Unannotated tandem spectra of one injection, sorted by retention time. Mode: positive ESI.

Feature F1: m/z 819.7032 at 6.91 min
{"ms2": [[184.0723,36],[185.0751,5],[810.5994,99],[811.6031,100],[812.6050,14],[813.6066,26]]}

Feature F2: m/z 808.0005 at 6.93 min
{"ms2": [[124.9999,3],[184.0727,100],[185.0756,17],[186.0771,4],[625.5153,5],[749.5069,8],[786.5993,45],[787.6032,78],[788.6067,81]]}

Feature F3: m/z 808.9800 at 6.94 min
{"ms2": [[184.0726,100],[185.0764,5],[603.5334,6],[625.5171,25],[626.5209,5],[749.5081,29],[750.5100,6],[786.5998,38],[787.6042,42],[788.6091,28],[789.6111,10]]}

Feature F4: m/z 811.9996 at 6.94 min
{"ms2": [[86.0972,3],[124.9995,9],[184.0728,100],[184.9601,5],[185.0753,32],[186.0770,4],[809.0056,12]]}

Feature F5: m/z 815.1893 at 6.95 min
{"ms2": [[124.9997,4],[184.0725,100],[185.0757,39],[186.0771,41],[187.0799,9],[188.0788,3],[810.6065,4],[811.5962,3],[811.9937,3],[813.6102,31]]}

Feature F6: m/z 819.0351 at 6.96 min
{"ms2": [[184.0724,15],[810.6008,100],[811.6039,20],[814.6141,8],[815.6194,7]]}

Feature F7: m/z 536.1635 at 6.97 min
{"ms2": [[149.0438,6],[167.0546,9],[225.0412,3],[239.0938,6],[281.0508,12],[283.0307,4],[299.0614,98],[344.9757,14],[359.0295,11],[415.0359,24],[503.1074,33],[519.1392,25],[536.1655,100]]}

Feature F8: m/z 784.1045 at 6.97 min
{"ms2": [[167.0535,7],[184.0723,100],[185.0749,5],[239.0946,4],[283.0288,5],[299.0601,73],[344.9745,16],[359.0292,8],[415.0380,17],[503.1076,21],[519.1372,16],[536.1645,55]]}

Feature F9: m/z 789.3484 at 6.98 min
{"ms2": [[184.0729,100],[185.0758,32],[186.0772,20],[784.5826,9],[787.0869,4]]}

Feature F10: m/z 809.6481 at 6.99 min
{"ms2": [[184.0730,100],[626.5192,5],[651.5330,8],[750.5105,6],[786.5991,7],[792.5516,7],[808.0029,3],[809.6438,39]]}

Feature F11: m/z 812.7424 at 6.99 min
{"ms2": [[124.9989,4],[184.0724,100],[185.0754,35],[186.0771,15],[810.0049,10],[810.5986,5]]}

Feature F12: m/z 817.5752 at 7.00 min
{"ms2": [[184.0728,48],[185.0759,14],[186.0768,6],[506.3595,6],[526.3306,3],[812.6056,100]]}

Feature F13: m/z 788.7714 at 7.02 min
{"ms2": [[124.9993,4],[184.0728,100],[185.0756,43],[186.0772,19],[786.0803,10]]}

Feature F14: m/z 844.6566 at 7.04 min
{"ms2": [[184.0723,15],[786.6004,100],[790.6104,25],[844.6519,19]]}

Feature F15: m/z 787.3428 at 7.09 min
{"ms2": [[124.9992,5],[184.0726,100],[185.0754,25],[785.0797,10]]}

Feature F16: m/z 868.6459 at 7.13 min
{"ms2": [[184.0724,14],[603.5338,24],[744.5693,18],[810.5994,100],[868.6523,20]]}

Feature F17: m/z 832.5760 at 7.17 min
{"ms2": [[184.0721,13],[627.5296,1],[649.5145,11],[773.5068,12],[774.6028,1],[810.5989,4],[811.6024,3],[812.6138,9],[824.6132,29],[832.5809,100]]}

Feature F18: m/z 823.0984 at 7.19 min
{"ms2": [[184.0729,82],[185.0759,14],[813.6180,100]]}

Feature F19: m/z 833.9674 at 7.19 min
{"ms2": [[184.0722,100],[185.0753,5],[629.5497,4],[650.5140,4],[651.5311,16],[774.5170,3],[775.5233,25],[812.6144,26],[813.6197,82],[814.6170,8],[822.6327,55],[823.6372,55],[831.9387,3]]}

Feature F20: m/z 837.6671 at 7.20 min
{"ms2": [[124.9994,6],[184.0726,100],[184.9599,4],[185.0753,29],[834.5991,4],[834.9377,17]]}

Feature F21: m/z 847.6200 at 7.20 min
{"ms2": [[184.0728,59],[185.0755,11],[836.6133,14],[837.6196,100]]}

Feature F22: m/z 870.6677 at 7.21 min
{"ms2": [[184.0722,16],[812.6141,100],[836.6141,7],[837.6163,9],[847.6376,17],[858.5947,8],[870.6649,20]]}

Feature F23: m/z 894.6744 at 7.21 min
{"ms2": [[184.0719,12],[812.6120,26],[836.6152,100],[870.6650,4],[894.6669,19]]}

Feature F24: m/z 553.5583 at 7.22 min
{"ms2": [[252.2684,5],[253.2723,5],[264.2690,56],[265.2723,59],[282.2797,8],[283.2829,8],[505.5178,4],[517.5180,15],[535.5278,100]]}

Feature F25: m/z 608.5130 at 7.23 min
{"ms2": [[264.2693,6],[265.2711,7],[311.2570,8],[337.2729,11],[535.5270,7],[573.4866,15],[574.5150,100],[591.4941,3],[608.5195,10]]}

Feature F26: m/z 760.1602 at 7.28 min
{"ms2": [[184.0725,100],[337.2733,9],[641.5093,4],[658.5385,9]]}

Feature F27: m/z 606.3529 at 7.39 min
{"ms2": [[159.0797,5],[213.1628,5],[214.1663,5],[215.1423,13],[216.1456,10],[223.0515,35],[224.0546,17],[241.0617,10],[242.0653,5],[243.1737,5],[244.1769,6],[271.2051,27],[272.2087,36],[279.1146,100],[280.1180,81],[297.1248,14],[298.1283,11],[335.1773,56],[336.1809,73],[343.0858,10],[344.0893,9],[361.0966,6],[362.0992,5],[438.1299,6],[493.1891,6],[494.1936,17],[550.2565,27],[604.3774,10]]}

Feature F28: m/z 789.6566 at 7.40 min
{"ms2": [[124.9994,7],[184.0725,100],[184.9598,6],[185.0750,32],[525.3737,3],[787.0900,18]]}

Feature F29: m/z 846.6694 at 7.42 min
{"ms2": [[184.0729,16],[788.6173,100],[846.6652,20]]}

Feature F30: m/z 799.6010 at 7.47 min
{"ms2": [[184.0721,61],[613.5526,28],[627.5296,9],[751.5212,13],[754.5714,19],[788.6147,100],[789.6176,14]]}

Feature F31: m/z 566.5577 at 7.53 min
{"ms2": [[252.2677,5],[264.2674,66],[282.2788,9],[530.5290,9],[548.5382,100]]}

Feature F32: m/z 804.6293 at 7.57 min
{"ms2": [[184.0720,13],[361.2742,1],[387.2884,2],[413.2645,1],[414.2683,1],[418.3104,1],[621.4838,3],[663.5709,3],[745.4772,3],[746.6044,1],[788.6201,1],[802.0445,1],[804.6288,100]]}

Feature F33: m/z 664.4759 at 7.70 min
{"ms2": [[327.0783,4],[383.1397,12],[439.2012,37],[440.2065,12],[495.2649,100],[496.2681,49],[551.3278,62],[552.3311,58],[607.3895,48],[608.3949,78]]}

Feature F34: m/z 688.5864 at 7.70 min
{"ms2": [[384.1432,4],[439.2027,12],[440.2062,12],[495.2646,25],[496.2675,44],[551.3243,14],[552.3317,39],[607.3866,8],[608.3929,46],[663.4501,6],[664.4550,100],[664.5872,12],[688.5874,45]]}

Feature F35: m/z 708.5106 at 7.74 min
{"ms2": [[439.2022,3],[495.2630,14],[551.3274,17],[607.3905,28],[641.5110,55],[663.4520,61],[667.2380,2],[685.4350,49],[708.5078,100]]}

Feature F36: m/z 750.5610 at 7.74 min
{"ms2": [[88.1124,15],[184.0720,1],[439.2059,2],[495.2631,12],[551.3254,13],[607.3882,17],[641.5084,8],[663.4518,24],[667.2423,2],[685.4347,8],[708.5079,34],[750.5571,100]]}

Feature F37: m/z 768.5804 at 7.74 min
{"ms2": [[184.0725,28],[627.5679,3],[762.5984,100],[768.5884,12]]}

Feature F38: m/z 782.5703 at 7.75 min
{"ms2": [[184.0721,11],[389.3043,6],[390.3060,1],[392.2923,3],[639.5717,3],[641.5858,27],[723.4924,1],[762.5945,2],[780.5870,23],[782.5792,100]]}

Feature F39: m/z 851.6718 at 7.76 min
{"ms2": [[184.0720,17],[787.5661,4],[788.6109,21],[792.5636,5],[846.6346,100]]}

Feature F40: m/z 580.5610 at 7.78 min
{"ms2": [[195.0197,7],[250.2521,5],[252.2665,9],[264.2670,64],[279.0918,5],[281.2908,4],[282.2780,38],[292.2981,6],[292.3167,4],[299.3076,13],[309.3235,9],[310.3090,38],[327.3358,6],[369.3527,5],[520.4812,13],[530.4574,3],[532.5336,11],[544.5461,8],[547.5681,3],[548.4762,5],[562.5554,100],[562.6113,3],[563.4620,3],[565.5008,18],[565.5665,90],[566.0748,3],[578.6916,4],[580.5599,18]]}

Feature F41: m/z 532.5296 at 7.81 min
{"ms2": [[55.0185,6],[89.0595,5],[133.0838,8],[143.0152,44],[151.0955,97],[161.0266,4],[163.1487,3],[175.1088,3],[221.1115,5],[289.2876,5],[307.2979,15],[329.2168,30],[329.2349,4],[333.2956,9],[347.2227,3],[371.2331,3],[417.3694,12],[428.3585,5],[445.3650,55],[515.3770,9],[515.4097,74],[515.4965,4],[532.5275,100]]}

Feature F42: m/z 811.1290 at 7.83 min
{"ms2": [[124.9988,3],[184.0721,100],[185.0749,6],[626.5835,27],[627.5283,3],[627.5864,8],[668.5972,7],[750.5748,47],[751.5798,14],[787.6699,6],[808.5688,4]]}

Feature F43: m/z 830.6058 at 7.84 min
{"ms2": [[184.0722,17],[385.2737,13],[446.3384,9],[627.5890,3],[689.5826,5],[751.5824,4],[752.5839,2],[770.5318,2],[771.4849,2],[809.6490,6],[810.6008,47],[811.6022,65],[830.5955,100]]}

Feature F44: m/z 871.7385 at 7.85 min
{"ms2": [[184.0725,20],[652.6003,29],[776.5921,46],[812.5677,5],[813.6840,100],[835.6655,83],[871.7362,12]]}

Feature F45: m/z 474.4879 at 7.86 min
{"ms2": [[89.0585,4],[107.0704,11],[275.2546,3],[289.2712,9],[301.1411,4],[413.2647,100],[474.4895,18]]}

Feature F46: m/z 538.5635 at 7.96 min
{"ms2": [[59.0620,8],[480.5124,100],[521.5283,13],[538.5581,26]]}

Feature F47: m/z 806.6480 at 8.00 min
{"ms2": [[184.0720,5],[361.2719,1],[623.4977,1],[641.5836,11],[665.5834,4],[747.4936,1],[763.5544,1],[782.5918,14],[806.6435,100]]}

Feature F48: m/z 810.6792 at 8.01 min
{"ms2": [[184.0728,56],[264.2685,20],[612.6077,12],[627.5305,4],[630.6178,44],[648.6287,6],[669.6068,4],[751.5241,6],[751.5790,3],[792.6710,100],[806.5667,5],[806.6441,33]]}

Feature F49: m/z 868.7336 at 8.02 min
{"ms2": [[184.0721,5],[649.5136,6],[773.5087,6],[810.5991,25],[832.5805,21],[832.6625,100],[868.7297,17]]}

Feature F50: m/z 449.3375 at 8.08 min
{"ms2": [[59.0614,54],[149.0219,7],[301.1389,6],[391.2787,14],[413.2650,100],[449.3402,29]]}

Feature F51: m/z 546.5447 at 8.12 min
{"ms2": [[89.0593,9],[133.0835,14],[149.0223,80],[151.0950,87],[165.0890,9],[167.0332,22],[173.1448,12],[177.1260,6],[279.1599,27],[312.1868,6],[333.2962,4],[347.3200,6],[383.3326,20],[391.2841,100],[401.3373,9],[429.3173,5],[429.3741,72],[436.2760,5],[436.3388,92],[546.5413,97]]}

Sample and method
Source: Mus musculus
Preparation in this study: Plasma from 10-month-old offspring analysed by untargeted QTOF LC-MS; pooled plasma, experiment pool and lipid standard runs included.
Material: plasma
Treatment: maternal Western diet plus BPA
Time: 10 months
Dataset: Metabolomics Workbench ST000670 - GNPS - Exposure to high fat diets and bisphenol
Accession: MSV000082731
